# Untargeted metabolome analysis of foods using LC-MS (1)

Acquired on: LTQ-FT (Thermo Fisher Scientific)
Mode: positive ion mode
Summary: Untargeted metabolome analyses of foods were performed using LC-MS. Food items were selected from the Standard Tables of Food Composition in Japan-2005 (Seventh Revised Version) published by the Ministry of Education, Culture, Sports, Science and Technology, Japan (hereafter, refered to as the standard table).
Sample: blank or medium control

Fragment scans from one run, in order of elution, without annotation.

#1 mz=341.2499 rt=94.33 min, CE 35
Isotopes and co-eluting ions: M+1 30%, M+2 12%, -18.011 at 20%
111.048 ... 30
122.912 ... 24
173.180 ... 18
249.194 ... 60
265.054 ... 20
272.946 ... 28
276.203 ... 21
292.793 ... 18
307.278 ... 32
325.230 ... 999

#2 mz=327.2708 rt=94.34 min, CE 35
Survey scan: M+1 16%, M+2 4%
213.240 ... 24
214.137 ... 23
228.287 ... 34
249.721 ... 75
279.119 ... 82
292.067 ... 47
297.126 ... 198
299.958 ... 22
310.199 ... 999
311.009 ... 45

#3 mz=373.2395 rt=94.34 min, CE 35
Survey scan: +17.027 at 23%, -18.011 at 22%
221.269 ... 82
230.199 ... 69
241.112 ... 163
265.251 ... 69
279.345 ... 182
313.670 ... 124
339.022 ... 161
352.079 ... 225
355.345 ... 999
356.292 ... 199

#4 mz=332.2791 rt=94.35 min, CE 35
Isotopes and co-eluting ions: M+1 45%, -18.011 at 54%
163.062 ... 267
178.831 ... 248
194.180 ... 165
261.231 ... 735
278.860 ... 999
286.928 ... 379
297.022 ... 181
312.805 ... 318
314.086 ... 659
315.169 ... 402

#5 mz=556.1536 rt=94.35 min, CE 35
287.090 ... 165
355.220 ... 232
371.298 ... 235
401.140 ... 209
499.355 ... 121
507.260 ... 127
520.782 ... 999
537.376 ... 173
538.264 ... 450
538.968 ... 122

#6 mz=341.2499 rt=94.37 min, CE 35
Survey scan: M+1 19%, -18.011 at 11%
122.990 ... 25
211.145 ... 29
224.953 ... 25
294.253 ... 35
301.128 ... 33
307.138 ... 21
315.242 ... 20
325.244 ... 999
326.168 ... 17
328.186 ... 27

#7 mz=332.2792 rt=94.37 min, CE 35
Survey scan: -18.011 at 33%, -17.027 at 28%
170.799 ... 167
203.143 ... 225
241.950 ... 131
267.169 ... 377
277.253 ... 122
279.284 ... 969
282.849 ... 402
297.119 ... 273
313.925 ... 999
314.794 ... 514

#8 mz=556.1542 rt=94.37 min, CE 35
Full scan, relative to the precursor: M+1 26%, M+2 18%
180.798 ... 230
269.025 ... 403
315.237 ... 209
466.148 ... 247
510.049 ... 324
520.928 ... 999
528.960 ... 195
538.333 ... 574
539.599 ... 276
547.391 ... 222

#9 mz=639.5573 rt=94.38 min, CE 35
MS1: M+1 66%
336.855 ... 108
344.379 ... 178
389.234 ... 999
407.348 ... 173
549.709 ... 154
555.734 ... 96
603.654 ... 190
611.612 ... 186
621.542 ... 343
623.152 ... 153

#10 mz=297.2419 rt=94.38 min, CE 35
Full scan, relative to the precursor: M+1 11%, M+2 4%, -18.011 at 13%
139.909 ... 24
185.044 ... 19
197.923 ... 52
240.172 ... 64
256.128 ... 24
257.216 ... 20
263.064 ... 69
266.851 ... 40
280.105 ... 999
281.216 ... 48

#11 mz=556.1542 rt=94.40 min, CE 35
371.092 ... 999
442.501 ... 227
444.134 ... 158
474.480 ... 127
511.882 ... 134
520.919 ... 949
527.288 ... 120
537.253 ... 249
538.331 ... 659
539.413 ... 279

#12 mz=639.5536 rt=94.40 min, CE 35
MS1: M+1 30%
371.183 ... 330
385.371 ... 256
387.065 ... 214
388.324 ... 286
389.298 ... 999
406.325 ... 216
554.447 ... 369
593.453 ... 244
598.086 ... 185
621.528 ... 927

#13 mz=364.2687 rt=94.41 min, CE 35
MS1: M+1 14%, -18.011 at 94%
194.932 ... 148
211.135 ... 120
220.917 ... 97
223.181 ... 111
254.911 ... 210
297.367 ... 226
315.102 ... 410
319.198 ... 106
346.124 ... 999
347.007 ... 402

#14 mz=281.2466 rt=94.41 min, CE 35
168.900 ... 66
183.042 ... 380
197.109 ... 89
205.148 ... 136
235.229 ... 52
239.266 ... 999
245.220 ... 322
250.059 ... 49
263.198 ... 396
265.154 ... 183

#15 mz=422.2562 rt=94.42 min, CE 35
183.059 ... 375
265.130 ... 523
279.085 ... 241
281.151 ... 365
319.148 ... 193
337.243 ... 445
355.328 ... 596
372.910 ... 437
403.346 ... 209
404.311 ... 999

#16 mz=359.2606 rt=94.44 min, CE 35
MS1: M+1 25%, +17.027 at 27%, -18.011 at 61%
229.194 ... 18
233.181 ... 22
251.274 ... 339
253.254 ... 13
271.331 ... 17
300.100 ... 15
313.280 ... 19
315.171 ... 30
323.245 ... 18
341.241 ... 999

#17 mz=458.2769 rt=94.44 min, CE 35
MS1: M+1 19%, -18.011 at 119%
189.225 ... 185
381.328 ... 147
395.080 ... 169
412.409 ... 393
423.159 ... 296
427.166 ... 260
439.376 ... 426
440.378 ... 999
441.445 ... 223
448.916 ... 186

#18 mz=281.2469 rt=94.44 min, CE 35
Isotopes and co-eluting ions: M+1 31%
98.888 ... 48
135.174 ... 86
165.147 ... 62
179.065 ... 42
183.088 ... 373
225.260 ... 47
239.183 ... 999
245.239 ... 733
263.198 ... 725
265.134 ... 162

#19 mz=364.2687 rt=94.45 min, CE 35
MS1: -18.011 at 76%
149.043 ... 272
150.027 ... 277
167.060 ... 250
185.112 ... 282
259.280 ... 235
295.151 ... 259
318.758 ... 451
329.354 ... 279
346.199 ... 999
347.222 ... 364

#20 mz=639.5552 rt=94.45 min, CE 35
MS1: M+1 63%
219.240 ... 164
369.131 ... 321
371.354 ... 361
389.464 ... 441
407.008 ... 176
441.356 ... 162
553.417 ... 300
621.330 ... 999
622.753 ... 639
626.658 ... 217

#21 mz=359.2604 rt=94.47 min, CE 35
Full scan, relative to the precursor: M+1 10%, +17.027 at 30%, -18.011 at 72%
187.001 ... 13
191.066 ... 14
247.176 ... 58
251.161 ... 240
261.327 ... 19
265.284 ... 107
266.932 ... 16
303.266 ... 26
315.227 ... 16
341.343 ... 999

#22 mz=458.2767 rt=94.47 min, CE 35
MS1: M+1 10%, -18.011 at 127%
185.143 ... 83
205.097 ... 91
231.119 ... 72
370.978 ... 93
408.994 ... 161
411.851 ... 74
427.378 ... 110
439.343 ... 162
440.224 ... 999
441.134 ... 170

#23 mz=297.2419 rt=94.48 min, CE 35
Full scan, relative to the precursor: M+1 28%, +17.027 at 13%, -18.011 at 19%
150.047 ... 31
196.811 ... 37
240.108 ... 29
242.179 ... 33
245.098 ... 71
252.101 ... 26
257.115 ... 117
263.204 ... 87
280.227 ... 999
281.133 ... 81

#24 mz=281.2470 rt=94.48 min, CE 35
148.998 ... 82
169.020 ... 96
182.993 ... 262
205.126 ... 94
225.197 ... 43
237.128 ... 40
239.242 ... 999
245.241 ... 265
263.132 ... 664
265.051 ... 88

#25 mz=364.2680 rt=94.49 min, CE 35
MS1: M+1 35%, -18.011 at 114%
203.102 ... 106
214.795 ... 128
265.868 ... 207
297.309 ... 326
315.086 ... 201
328.345 ... 568
329.146 ... 534
333.264 ... 367
346.216 ... 826
347.030 ... 999

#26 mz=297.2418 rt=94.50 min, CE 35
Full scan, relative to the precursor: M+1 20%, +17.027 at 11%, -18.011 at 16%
138.991 ... 39
153.077 ... 20
197.075 ... 33
237.212 ... 18
239.189 ... 93
261.224 ... 21
279.220 ... 999

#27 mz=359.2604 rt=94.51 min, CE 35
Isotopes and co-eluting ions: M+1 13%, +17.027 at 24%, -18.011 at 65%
132.840 ... 15
233.200 ... 38
247.145 ... 52
251.253 ... 274
253.184 ... 15
301.168 ... 11
315.144 ... 29
322.835 ... 12
341.338 ... 999

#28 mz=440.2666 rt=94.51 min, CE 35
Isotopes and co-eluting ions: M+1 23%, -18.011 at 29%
211.137 ... 188
254.041 ... 233
353.404 ... 511
387.191 ... 328
394.135 ... 195
395.911 ... 276
404.279 ... 377
405.142 ... 261
421.787 ... 565
422.404 ... 999

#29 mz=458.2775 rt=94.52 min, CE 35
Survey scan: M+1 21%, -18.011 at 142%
201.255 ... 111
203.166 ... 97
399.084 ... 298
407.985 ... 116
409.133 ... 132
422.219 ... 168
438.108 ... 91
439.305 ... 447
440.099 ... 999
440.801 ... 119

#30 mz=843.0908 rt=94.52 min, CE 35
424.078 ... 649
494.207 ... 360
502.400 ... 267
559.883 ... 596
581.354 ... 586
595.563 ... 503
596.730 ... 382
623.854 ... 999
782.524 ... 455
825.888 ... 884
